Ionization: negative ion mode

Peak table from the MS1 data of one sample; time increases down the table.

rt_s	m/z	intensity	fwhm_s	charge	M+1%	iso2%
1041	726.557	5.3e1	9	-	-	-
1041	1225.883	5.1e1	14	-	-	-
1041	453.350	4.2e1	3	-	-	-
1041	1027.786	3.9e1	6	-	-	-
1041	1006.767	3.8e1	6	-	-	-
1041	1026.796	3.6e1	4	-	-	-
1041	1170.837	3.4e1	6	-	-	-
1041	1075.807	3.3e1	4	-	-	-
1041	1058.773	3.3e1	6	-	-	-
1041	1088.828	2.9e1	7	-	-	-
1041	1352.037	2.8e1	3	-	-	-
1041	855.670	2.3e1	6	-	-	-
1041	913.696	5.1e1	4	-	-	-
1041	1153.838	4.5e1	4	-	-	-
1041	803.424	3.6e1	9	-	-	-
1042	773.598	5.8e1	5	-	-	-
1042	1102.832	4.4e1	14	-	-	-
1042	933.700	3.7e1	4	-	-	-
1042	672.529	6.6e1	4	-	-	-
1042	929.715	6.0e1	4	-	-	-
1042	966.803	5.2e1	7	-	-	-
1042	1012.773	2.8e1	4	-	-	-
1043	847.638	5.9e1	8	-	-	-
1043	701.529	4.2e1	4	-	-	-
1043	1043.773	2.9e1	4	-	-	-
1043	791.543	2.9e1	6	-	-	-
1043	1191.867	2.8e1	8	-	-	-
1043	1182.850	2.6e1	4	-	-	-
1043	925.230	2.6e1	6	-	-	-
1043	1311.932	2.1e1	5	-	-	-
1043	409.278	1.6e1	3	-	-	-
1043	801.608	5.2e1	6	-	-	-
1043	789.559	4.7e1	9	-	-	-
1043	1047.795	3.9e1	4	-	-	-
1043	977.733	3.8e1	6	-	-	-
1043	1125.847	3.6e1	5	-	-	-
1044	1239.904	7.6e1	12	-	-	-
1044	911.715	7.5e1	13	-	-	-
1044	200.860	6.7e1	9	-	-	-
1044	655.505	6.6e1	6	1	47	-
1044	1145.848	5.6e1	7	-	-	-
1044	982.606	5.2e1	6	-	-	-
1044	874.673	5.0e1	14	-	-	-
1044	1036.760	4.7e1	7	-	-	-
1044	987.790	4.5e1	8	-	-	-
1044	993.786	4.5e1	3	-	-	-
1044	904.680	4.4e1	3	-	-	-
1044	1338.009	4.3e1	5	-	-	-
1044	927.702	3.1e1	4	-	-	-
1044	822.619	2.6e1	3	-	-	-
1044	747.624	2.3e1	5	-	-	-
1044	117.928	7.8e1	24	-	-	-
1044	1131.864	7.7e1	5	-	-	-
1044	885.674	6.3e1	12	-	-	-
1044	1157.858	5.8e1	5	-	-	-
1044	830.633	5.0e1	8	-	-	-
1044	925.703	4.8e1	6	-	-	-
1044	872.680	3.9e1	8	-	-	-
1044	1013.801	3.8e1	3	-	-	-
1044	1164.873	3.5e1	4	-	-	-
1044	940.705	3.1e1	4	-	-	-
1044	1044.793	3.1e1	5	-	-	-
1044	959.740	2.2e1	5	-	-	-
1045	700.503	7.2e1	13	-	-	-
1045	798.586	6.4e1	7	-	-	-
1045	1176.884	4.9e1	11	1	94	-
1045	1152.867	3.8e1	11	-	-	-
1045	991.762	3.8e1	8	-	-	-
1045	705.485	3.8e1	4	-	-	-
1045	848.654	3.2e1	3	-	-	-
1045	715.515	3.2e1	4	-	-	-
1045	1075.805	3.0e1	4	1	104	-
1045	201.862	1.7e1	5	-	-	-
1045	1035.763	6.9e1	10	-	-	-
1045	831.630	6.6e1	4	-	-	-
1045	773.604	5.9e1	2	1	74	-
1045	1139.847	5.2e1	6	-	-	-
1045	1080.804	4.9e1	8	-	-	-
1045	1165.848	4.8e1	6	-	-	-
1045	1169.847	3.9e1	15	-	-	-
1045	1339.019	3.6e1	8	-	-	-
1045	686.519	3.6e1	6	-	-	-
1045	1167.837	3.5e1	9	-	-	-
1045	482.341	2.2e1	4	-	-	-
1046	981.793	7.9e1	19	-	-	-
1046	873.669	7.7e1	7	-	-	-
1046	910.733	7.2e1	15	-	-	-
1046	1104.855	6.6e1	12	-	-	-
1046	1212.901	3.6e1	7	-	-	-
1046	1353.014	3.6e1	8	-	-	-
1046	136.896	3.5e1	21	-	-	-
1046	995.785	3.5e1	3	-	-	-
1046	1130.827	3.4e1	4	-	-	-
1046	1227.905	3.3e1	3	-	-	-
1046	1061.783	2.9e1	5	-	-	-
1046	1281.949	2.3e1	6	-	-	-
1046	1000.799	6.4e1	13	-	-	-
1046	113.930	5.7e1	27	-	-	-
1046	1127.836	5.7e1	5	-	-	-
1046	925.723	5.6e1	8	-	-	-
1046	944.722	5.5e1	5	-	-	-
1046	764.606	4.5e1	6	-	-	-
1046	1225.902	4.3e1	5	-	-	-
1046	719.498	4.2e1	4	-	-	-
1046	1023.761	4.0e1	5	-	-	-
1046	1057.798	3.7e1	7	-	-	-
1046	967.796	3.2e1	4	-	-	-
1046	1210.865	2.5e1	3	-	-	-
1046	1251.913	2.3e1	5	-	-	-
1047	585.395	6.1e1	3	-	-	-
1047	1101.828	5.4e1	3	-	-	-
1047	1143.839	4.6e1	7	-	-	-
1047	1146.854	4.5e1	9	-	-	-
1047	1025.789	4.4e1	4	-	-	-
1047	1115.817	4.4e1	9	-	-	-
1047	199.855	4.4e1	4	-	-	-
1047	926.740	2.3e1	8	-	-	-
1047	889.682	7.6e1	7	-	-	-
1047	1079.800	7.3e1	8	-	-	-
1047	931.713	6.6e1	5	-	-	-
1047	1163.871	6.4e1	4	-	-	-
1047	1109.859	5.4e1	13	-	-	-
1047	1157.849	4.3e1	9	-	-	-
1047	1196.854	4.1e1	6	-	-	-
1047	760.602	3.7e1	4	-	-	-
1047	717.547	3.5e1	6	-	-	-
1047	557.406	2.4e1	4	-	-	-
1048	685.393	7.0e1	2	-	-	-
1048	1253.901	5.0e1	17	-	-	-
1048	933.712	3.6e1	6	-	-	-
1048	1128.828	3.3e1	5	-	-	-
1048	1182.865	3.1e1	6	-	-	-
1048	984.785	7.4e1	3	-	-	-
1048	912.691	3.9e1	3	-	-	-
1048	1014.786	3.1e1	3	-	-	-
1049	1036.773	3.8e1	3	-	-	-
1049	1081.803	3.6e1	5	-	-	-
1049	1087.823	3.1e1	4	-	-	-
1049	325.188	2.9e1	6	-	-	-
1049	992.751	2.6e1	10	-	-	-
1049	1256.897	2.5e1	5	-	-	-
1049	1282.957	2.5e1	5	-	-	-
1050	800.610	4.9e1	6	-	-	-
1050	1097.798	3.3e1	4	-	-	-
1050	873.683	6.1e1	3	-	-	-
1050	981.591	5.2e1	6	-	-	-
1050	601.337	5.2e1	3	-	-	-
1050	1196.878	4.6e1	7	-	-	-
1050	1159.849	4.4e1	6	-	-	-
1050	1099.821	2.9e1	5	-	-	-
1051	613.448	4.5e1	5	-	-	-
1051	781.626	4.4e1	4	-	-	-
1051	1025.768	3.7e1	4	-	-	-
1051	875.470	3.2e1	8	-	-	-
1051	1117.834	7.7e1	13	-	-	-
1051	1103.836	7.3e1	4	-	-	-
1051	931.701	6.0e1	5	-	-	-
1051	700.512	5.2e1	6	-	-	-
1051	1227.896	3.6e1	4	-	-	-
1051	935.626	3.6e1	5	-	-	-
1051	1223.892	2.7e1	3	-	-	-
1052	1131.845	7.8e1	7	-	-	-
1052	1066.817	5.0e1	4	-	-	-
1052	1102.843	4.8e1	4	-	-	-
1052	1013.785	3.6e1	7	-	-	-
1052	1019.749	3.5e1	8	-	-	-
1052	586.399	3.2e1	6	-	-	-
1052	947.706	3.1e1	5	-	-	-
1052	1353.016	3.0e1	4	-	-	-
1052	1150.851	7.3e1	5	-	-	-
1052	807.640	4.1e1	4	-	-	-
1052	941.723	4.0e1	8	-	-	-
1052	1144.852	3.5e1	5	-	-	-
1052	967.774	3.3e1	7	-	-	-
1052	1111.826	2.9e1	3	-	-	-
1053	1131.832	7.7e1	3	-	-	-
1053	981.787	6.5e1	4	-	-	-
1053	643.443	4.8e1	4	-	-	-
1053	527.450	3.5e1	3	-	-	-
1053	925.232	2.6e1	8	-	-	-
1053	763.599	8.0e1	10	-	-	-
1053	929.708	7.3e1	5	-	-	-
1053	713.524	7.2e1	3	-	-	-
1053	759.607	5.9e1	7	-	-	-
1053	791.574	5.6e1	5	-	-	-
1053	993.741	5.0e1	5	-	-	-
1053	1165.835	4.8e1	6	-	-	-
1053	713.191	2.0e1	3	-	-	-
1054	1176.864	3.9e1	4	-	-	-
1054	1061.791	3.1e1	4	-	-	-
1054	1028.805	3.0e1	5	-	-	-
1054	918.688	7.8e1	12	1	80	-
1054	1180.860	6.6e1	3	-	-	-
1054	895.709	4.3e1	5	-	-	-
1054	1352.013	3.9e1	5	-	-	-
1054	1144.835	3.6e1	4	-	-	-
1054	861.634	3.2e1	6	-	-	-
1055	1117.858	6.5e1	4	-	-	-
1055	815.605	4.6e1	16	-	-	-
1055	993.764	4.4e1	5	-	-	-
1055	927.702	4.2e1	3	-	-	-
1055	1008.760	4.0e1	4	-	-	-
1055	223.807	4.0e1	5	-	-	-
1055	1036.775	3.9e1	3	-	-	-
1055	1027.784	3.6e1	5	-	-	-
1055	932.696	3.6e1	4	-	-	-
1055	984.604	2.7e1	5	-	-	-
1055	1101.827	7.5e1	11	-	-	-
1055	912.703	5.8e1	11	-	-	-
1055	585.406	5.7e1	6	-	-	-
1055	1145.842	5.4e1	8	-	-	-
1055	1045.775	4.1e1	9	-	-	-
1055	656.510	4.1e1	7	-	-	-
1055	977.709	4.0e1	4	-	-	-
1055	1047.797	3.6e1	5	-	-	-
1055	1043.778	3.2e1	5	-	-	-
1055	760.591	3.0e1	4	-	-	-
1055	132.930	2.4e1	3	-	-	-
1055	797.426	2.3e1	3	-	-	-
1056	125.905	6.0e1	8	-	-	-
1056	1142.860	4.5e1	6	-	-	-
1056	216.838	3.5e1	6	-	-	-
1056	395.270	3.1e1	8	-	-	-
1056	711.523	7.8e1	7	-	-	-
1056	966.797	6.9e1	9	-	-	-
1056	123.906	6.7e1	9	-	-	-
1056	872.671	6.3e1	5	-	-	-
1056	712.523	5.9e1	7	-	-	-
1056	130.935	5.1e1	3	-	-	-
1056	776.553	4.9e1	6	-	-	-
1056	480.341	3.8e1	6	-	-	-
1056	294.805	3.4e1	4	-	-	-
1056	1154.861	3.4e1	5	-	-	-
1056	207.876	3.1e1	3	-	-	-
1057	911.712	7.8e1	12	-	-	-
1057	214.837	7.7e1	7	-	-	-
1057	1061.761	3.5e1	5	-	-	-
1057	1339.015	3.3e1	4	-	-	-
1057	1155.844	7.2e1	11	-	-	-
1057	983.608	6.5e1	5	-	-	-
1057	855.654	5.0e1	12	-	-	-
1057	761.587	3.2e1	3	-	-	-
1058	485.292	6.2e1	19	-	-	-
1058	925.709	4.5e1	4	-	-	-
1058	1254.897	4.4e1	5	-	-	-
1058	1111.798	3.9e1	2	1	102	-
1058	656.500	3.4e1	3	-	-	-
1058	1172.840	3.2e1	6	-	-	-
1058	627.459	7.3e1	5	-	-	-
1058	1132.847	6.9e1	17	-	-	-
1058	1021.754	6.8e1	21	-	-	-
1058	437.350	6.8e1	5	-	-	-
1058	1127.823	5.8e1	6	-	-	-
1058	1197.934	5.7e1	5	-	-	-
1058	804.567	4.2e1	5	-	-	-
1058	1022.738	4.2e1	8	-	-	-
1058	996.778	3.7e1	5	-	-	-
1058	1080.789	3.7e1	6	-	-	-
1058	1442.014	3.1e1	5	-	-	-
1058	1160.874	2.9e1	5	-	-	-
1059	691.480	6.6e1	5	-	-	-
1059	1006.768	5.1e1	5	-	-	-
1059	791.598	4.5e1	3	-	-	-
1059	982.597	3.4e1	6	-	-	-
1059	781.623	7.8e1	10	-	-	-
1059	1161.863	7.4e1	13	-	-	-
1059	919.683	7.0e1	5	1	49	-
1059	585.414	6.8e1	5	-	-	-
1059	1079.821	6.4e1	6	-	-	-
1059	1156.854	5.5e1	17	-	-	-
1059	1034.769	5.4e1	7	-	-	-
1059	1138.866	5.0e1	4	-	-	-
1059	1001.783	4.4e1	5	-	-	-
1059	1011.789	4.3e1	6	-	-	-
1059	958.734	3.6e1	7	-	-	-
1059	1193.832	2.6e1	4	-	-	-
1060	1005.752	6.4e1	13	-	-	-
1060	1066.792	5.8e1	4	-	-	-
1060	1036.762	5.0e1	5	1	63	-
1060	1013.794	4.9e1	8	-	-	-
1060	481.343	3.1e1	7	-	-	-
1060	713.180	2.4e1	6	-	-	-
1060	806.627	7.3e1	21	-	-	-
1060	1143.829	5.3e1	5	-	-	-
1060	1141.837	5.0e1	5	-	-	-
1060	1019.771	4.9e1	7	-	-	-
1060	987.821	4.7e1	5	-	-	-
1060	1441.023	4.5e1	9	-	-	-
1060	714.513	4.0e1	4	-	-	-
1060	1039.774	2.8e1	6	-	-	-
1060	1060.785	2.5e1	5	-	-	-
1061	1150.857	7.0e1	8	1	97	-
1061	991.745	5.9e1	5	-	-	-
1061	972.767	4.6e1	11	-	-	-
1061	982.583	4.4e1	4	-	-	-
1061	1146.861	4.4e1	9	-	-	-
1061	1130.835	4.1e1	10	-	-	-
1061	125.930	3.5e1	4	-	-	-
1061	856.664	3.4e1	3	-	-	-
1061	527.449	2.9e1	3	-	-	-
1061	913.692	6.7e1	7	-	-	-
1061	782.614	6.3e1	6	-	-	-
1061	1102.837	6.1e1	14	-	-	-
1061	1094.831	5.4e1	8	-	-	-
1061	1198.923	4.6e1	6	1	83	-
1061	1169.838	4.1e1	8	-	-	-
1061	1282.944	2.5e1	4	-	-	-
1062	1123.851	7.4e1	16	-	-	-
1062	1239.899	5.7e1	10	-	-	-
1062	1440.035	5.7e1	18	-	-	-
1062	1179.859	5.6e1	5	-	-	-
1062	1226.878	5.1e1	5	-	-	-
1062	1087.812	4.6e1	5	-	-	-
1062	1170.860	3.9e1	8	-	-	-
1062	1176.866	5.7e1	11	-	-	-
1062	1144.848	5.0e1	9	-	-	-
1062	1152.857	4.4e1	12	-	-	-
1062	1165.863	4.4e1	9	1	67	-
1062	988.809	2.6e1	5	-	-	-
1063	1162.857	6.8e1	9	-	-	-
1063	945.713	5.1e1	5	-	-	-
1063	1139.835	4.9e1	7	-	-	-
1063	807.635	4.0e1	3	-	-	-
1063	1116.816	3.9e1	6	-	-	-
1063	926.699	3.2e1	10	-	-	-
1063	712.536	5.4e1	7	-	-	-
1063	914.688	4.5e1	5	-	-	-
1063	1023.749	3.9e1	4	-	-	-
1063	1158.854	3.8e1	7	-	-	-
1063	1181.852	3.4e1	9	-	-	-
1063	1340.013	3.0e1	6	-	-	-
1063	125.934	2.8e1	8	-	-	-
1063	136.897	2.7e1	9	-	-	-
1064	1131.840	7.4e1	8	-	-	-
1064	904.709	6.3e1	6	-	-	-
1064	1153.837	4.7e1	4	-	-	-
1064	780.413	4.6e1	4	-	-	-
1064	123.907	4.3e1	6	-	-	-
1064	1022.770	3.5e1	5	-	-	-
1064	1076.814	2.8e1	4	-	-	-
1065	1101.821	7.3e1	5	-	-	-
1065	627.444	6.6e1	9	-	-	-
1065	971.758	5.8e1	4	-	-	-
1065	799.402	5.4e1	4	-	-	-
1065	813.411	5.1e1	4	-	-	-
1065	1052.789	4.7e1	6	-	-	-
1065	1253.899	3.9e1	6	-	-	-
1065	1095.836	3.8e1	4	-	-	-
1065	1088.818	3.3e1	3	-	-	-
1065	941.720	3.2e1	4	-	-	-
1065	1071.782	2.6e1	6	-	-	-
1065	861.607	7.0e1	4	-	-	-
1065	1035.778	6.8e1	15	-	-	-
1065	731.538	6.6e1	7	-	-	-
1065	1441.045	5.1e1	5	-	-	-
1065	1157.845	4.9e1	4	-	-	-
1065	940.674	4.4e1	4	-	-	-
1065	1164.879	4.3e1	4	-	-	-
1065	1227.898	3.9e1	5	-	-	-
1065	1173.878	3.5e1	4	-	-	-
1065	1191.830	3.3e1	7	-	-	-
1065	1128.792	3.3e1	7	-	-	-
1066	1033.776	7.6e1	17	-	-	-
1066	1009.778	3.7e1	4	-	-	-
1066	782.450	2.9e1	3	-	-	-
1066	978.721	2.8e1	6	-	-	-
1066	981.787	7.8e1	3	-	-	-
1066	200.863	7.1e1	7	-	-	-
1066	635.429	5.5e1	4	-	-	-
1066	701.527	5.2e1	4	-	-	-
1066	1008.761	4.7e1	5	-	-	-
1066	1047.784	4.1e1	5	-	-	-
1066	1075.787	3.6e1	3	-	-	-
1066	1235.808	3.5e1	4	-	-	-
1066	1080.824	3.4e1	3	-	-	-
1066	955.745	3.3e1	4	-	-	-
1067	1161.872	7.3e1	3	1	103	-
1067	1066.803	6.6e1	5	-	-	-
1067	1145.844	5.3e1	3	-	-	-
1067	819.597	4.7e1	6	-	-	-
1067	395.267	3.3e1	3	-	-	-
1067	920.715	3.0e1	6	-	-	-
1067	1237.866	2.4e1	4	-	-	-
1067	1123.859	6.8e1	3	-	-	-
1067	1155.842	6.1e1	3	-	-	-
1067	1034.780	6.1e1	3	-	-	-
1067	113.928	5.4e1	7	-	-	-
1067	815.614	5.1e1	3	-	-	-
1067	977.750	4.7e1	9	-	-	-
1067	1440.014	4.6e1	4	-	-	-
1067	1160.845	3.7e1	4	-	-	-
1068	957.710	5.2e1	5	-	-	-
1069	776.559	7.9e1	4	-	-	-
1069	743.609	7.4e1	4	-	-	-
1071	103.924	6.4e1	3	-	-	-
1073	289.800	4.5e1	7	-	-	-
1074	157.869	6.1e1	3	-	-	-
1074	123.906	3.1e1	4	-	-	-
1074	400.742	2.8e1	4	-	-	-
1074	170.877	7.1e1	6	-	-	-
